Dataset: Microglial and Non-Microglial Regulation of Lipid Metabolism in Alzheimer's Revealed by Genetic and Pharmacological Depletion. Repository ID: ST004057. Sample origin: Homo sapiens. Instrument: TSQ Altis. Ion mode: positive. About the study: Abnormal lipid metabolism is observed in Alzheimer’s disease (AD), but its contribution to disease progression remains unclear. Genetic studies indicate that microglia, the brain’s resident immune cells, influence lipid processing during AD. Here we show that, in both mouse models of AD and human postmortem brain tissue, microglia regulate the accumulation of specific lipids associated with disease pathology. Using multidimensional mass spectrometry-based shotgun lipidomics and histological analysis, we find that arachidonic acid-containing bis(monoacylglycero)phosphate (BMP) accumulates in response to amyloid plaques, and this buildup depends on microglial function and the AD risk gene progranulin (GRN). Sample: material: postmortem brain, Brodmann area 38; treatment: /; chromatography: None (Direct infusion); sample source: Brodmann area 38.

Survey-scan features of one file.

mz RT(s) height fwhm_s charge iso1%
640.7 5 5.7e5 6 - -
645.5 5 3.7e5 5 - -
723.8 5 3.6e5 4 - -
713.6 9 3.9e5 4 - -
754.7 9 3.0e5 5 - -
